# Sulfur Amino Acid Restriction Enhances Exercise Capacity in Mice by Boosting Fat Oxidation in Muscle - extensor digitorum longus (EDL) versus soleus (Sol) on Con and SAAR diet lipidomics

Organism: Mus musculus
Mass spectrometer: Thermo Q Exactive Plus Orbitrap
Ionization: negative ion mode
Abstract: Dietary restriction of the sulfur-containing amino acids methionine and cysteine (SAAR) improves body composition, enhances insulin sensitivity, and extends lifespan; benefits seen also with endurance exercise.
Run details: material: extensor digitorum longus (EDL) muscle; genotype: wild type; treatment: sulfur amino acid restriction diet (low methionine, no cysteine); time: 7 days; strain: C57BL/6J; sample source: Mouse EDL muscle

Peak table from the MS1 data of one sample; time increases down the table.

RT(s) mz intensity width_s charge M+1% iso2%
526 467.375 5.7e5 17 1 36 -
526 380.223 4.7e5 8 1 32 38
526 301.217 2.2e5 13 - - -
526 301.181 1.5e5 13 - - -
526 281.174 1.5e5 10 - - -
526 200.174 1.4e5 10 - - -
526 369.197 1.2e5 14 - - -
526 371.194 9.3e4 11 - - -
528 351.216 2.4e5 11 1 20 -
528 247.171 1.7e5 14 1 21 -
528 567.428 1.4e5 40 1 36 -
528 918.498 1.4e5 44 - - -
528 413.210 1.1e5 11 - - -
528 225.223 1.0e5 14 - - -
528 936.546 1.0e5 47 - - -
528 231.176 1.0e5 10 - - -
528 297.403 9.8e4 11 - - -
528 530.370 9.2e4 45 - - -
528 458.086 8.3e4 21 - - -
529 386.092 7.9e5 10 1 22 31
529 355.286 3.0e5 23 1 22 -
529 423.349 2.9e5 20 1 28 -
529 427.307 1.9e5 24 1 23 -
529 237.186 1.5e5 24 - - -
529 512.395 8.7e4 9 - - -
529 679.982 8.2e4 61 1 66 -
530 309.280 1.7e5 11 - - -
530 859.482 8.1e4 48 - - -
532 439.380 4.4e5 11 1 24 -
532 291.161 9.7e4 17 - - -
532 677.986 8.3e4 72 - - -
532 371.223 8.0e4 14 - - -
533 540.243 7.9e5 10 1 34 30
533 567.262 3.8e5 10 1 41 -
533 349.242 2.7e5 11 1 18 -
533 435.312 1.2e5 26 - - -
533 502.375 8.4e4 16 - - -
535 462.300 3.7e5 10 1 31 -
536 355.205 2.6e5 11 1 20 27
536 388.156 1.9e5 11 1 27 -
538 842.484 1.1e5 60 - - -
539 289.218 2.8e5 10 1 19 -
539 327.291 1.9e5 30 1 27 -
539 343.286 1.1e5 17 - - -
539 438.368 8.7e4 33 - - -
539 249.186 8.1e4 33 - - -
539 884.493 8.0e4 53 1 56 -
540 558.334 3.3e5 10 1 25 29
540 746.385 1.4e5 10 1 37 -
540 734.413 1.1e5 10 - - -
540 568.363 1.1e5 14 - - -
540 225.025 8.6e4 10 - - -
540 902.503 8.5e4 44 - - -
542 223.029 7.1e5 11 - - -
542 367.322 6.9e5 16 1 25 -
542 664.382 6.8e5 10 1 31 -
542 508.342 4.6e5 16 1 37 -
542 671.417 3.7e5 11 1 44 13
542 721.373 3.5e5 10 1 54 40
542 748.392 2.7e5 10 1 43 -
542 239.060 2.4e5 10 - - -
542 295.171 1.8e5 11 - - -
542 880.557 1.4e5 24 1 54 -
542 224.028 1.1e5 11 - - -
542 652.384 1.1e5 13 1 34 -
542 707.395 1.0e5 10 - - -
542 313.079 8.3e4 10 - - -
542 585.352 8.2e4 9 - - -
542 571.112 8.0e4 9 - - -
543 239.202 5.8e5 14 1 16 -
543 321.207 2.4e5 11 - - -
543 485.312 2.3e5 21 1 31 -
543 397.333 2.0e5 21 1 31 -
543 347.154 2.0e5 20 1 25 -
543 564.332 1.6e5 19 1 33 -
543 449.328 1.2e5 26 - - -
545 351.291 4.5e5 11 1 26 -
545 327.254 4.0e5 35 1 21 -
545 449.364 1.9e5 21 1 27 -
546 583.458 9.9e4 64 1 40 -
547 489.300 1.6e5 10 - - -
549 225.186 5.4e5 14 1 14 -
549 437.364 3.2e5 27 - - -
549 425.219 1.1e5 16 - - -
549 692.416 8.0e4 13 - - -
550 469.390 2.3e5 23 1 33 -
550 495.406 2.0e5 40 - - -
550 455.375 1.8e5 17 1 30 -
550 465.395 1.7e5 17 1 32 -
550 785.450 9.6e4 13 1 52 -
550 845.470 8.7e4 10 1 44 -
550 562.314 8.1e4 11 - - -
552 383.354 3.4e5 10 1 27 -
552 326.270 2.5e5 10 1 23 -
553 341.270 3.4e5 21 1 21 -
553 453.396 2.0e5 14 1 29 -
553 608.394 9.5e4 16 - - -
553 291.161 9.4e4 11 - - -
553 484.306 9.2e4 11 - - -
555 283.228 5.7e5 11 1 18 -
555 379.322 5.1e5 16 1 29 -
555 483.406 1.7e5 23 1 29 -
555 463.380 1.1e5 14 - - -
555 413.292 1.1e5 16 - - -
556 461.291 3.5e5 11 - - -
556 413.210 3.1e5 10 1 27 27
557 325.275 6.3e5 41 - - -
557 379.190 4.8e5 10 1 22 -
557 309.186 4.7e5 10 1 22 -
557 437.291 2.1e5 11 1 28 -
557 358.297 2.1e5 10 1 25 -
557 731.609 1.6e5 11 1 40 35
557 437.269 1.4e5 13 - - -
557 755.653 1.3e5 10 1 54 -
557 758.628 1.2e5 13 - - -
557 365.306 9.5e4 44 - - -
559 219.176 2.2e5 16 - - -
559 335.259 9.6e4 93 - - -
559 543.297 8.7e4 10 - - -
560 417.314 2.6e5 16 1 30 37
560 463.341 1.7e5 13 1 31 -
560 976.551 1.1e5 13 - - -
562 751.577 7.9e5 14 1 47 36
562 778.596 7.3e5 15 1 50 13
562 253.218 4.7e5 16 1 19 -
562 367.297 1.6e5 8 - - -
562 384.112 1.0e5 10 - - -
562 669.401 8.5e4 10 - - -
563 461.312 2.3e5 17 1 29 -
563 807.451 1.2e5 14 - - -
563 307.276 9.4e4 7 - - -
565 395.244 5.3e5 14 1 26 -
565 263.202 1.8e5 13 - - -
565 427.355 1.3e5 10 - - -
565 353.189 1.1e5 13 - - -
565 251.144 8.1e4 10 - - -
565 912.561 8.0e4 16 - - -
566 503.315 6.6e5 13 1 38 31
566 449.255 2.5e5 10 1 26 -
566 425.328 1.8e5 7 - - -
566 253.160 1.7e5 8 - - -
566 670.408 1.3e5 10 - - -
566 239.144 1.0e5 10 - - -
566 343.145 9.3e4 6 - - -
566 235.170 9.2e4 8 - - -
566 875.583 8.7e4 14 - - -
566 375.291 8.6e4 13 - - -
567 237.165 7.5e5 10 1 18 -
567 273.186 5.2e5 11 - - -
567 220.147 4.8e5 13 1 13 -
567 239.181 4.8e5 10 1 21 -
567 397.369 3.7e5 10 1 27 -
567 300.035 3.2e5 14 - - -
567 369.301 3.2e5 17 - - -
567 313.274 2.3e5 14 - - -
567 701.427 2.1e5 10 1 55 -
567 487.356 2.0e5 8 - - -
567 361.275 2.0e5 36 - - -
567 566.311 1.6e5 7 - - -
567 596.394 1.6e5 15 - - -
567 769.415 1.5e5 10 - - -
567 664.964 1.5e5 10 - - -
567 671.414 1.4e5 13 - - -
567 545.210 1.3e5 14 - - -
567 910.545 1.2e5 17 - - -
567 689.381 1.1e5 7 - - -
567 203.144 1.1e5 7 - - -
567 581.444 1.1e5 92 - - -
567 257.155 1.1e5 7 - - -
567 359.259 9.7e4 8 - - -
567 888.523 8.7e4 40 - - -
567 869.503 8.4e4 31 - - -
569 695.312 6.1e5 10 1 31 -
569 737.403 3.9e5 11 1 56 52
569 377.214 3.2e5 11 - - -
569 764.424 3.0e5 11 1 51 -
569 422.230 3.0e5 39 - - -
569 514.375 2.7e5 10 - - -
569 975.546 2.2e5 11 - - -
569 823.439 2.1e5 7 - - -
569 597.452 2.0e5 8 - - -
569 326.278 1.8e5 45 - - -
569 535.437 1.5e5 13 - - -
569 393.338 1.5e5 14 - - -
569 637.367 1.5e5 8 - - -
569 619.435 1.4e5 7 - - -
569 785.399 1.2e5 8 - - -
569 201.113 1.1e5 14 - - -
570 703.396 7.6e5 10 1 59 -
570 935.499 7.3e5 7 1 52 -
570 236.105 3.0e5 32 - - -
570 847.484 2.9e5 10 1 58 -
570 477.082 2.7e5 11 - - -
570 294.180 2.6e5 20 - - -
570 433.331 2.5e5 14 - - -
570 474.082 2.0e5 13 - - -
570 641.318 1.8e5 8 - - -
570 625.504 1.8e5 11 - - -
570 698.286 1.8e5 7 - - -
570 471.083 1.7e5 7 - - -
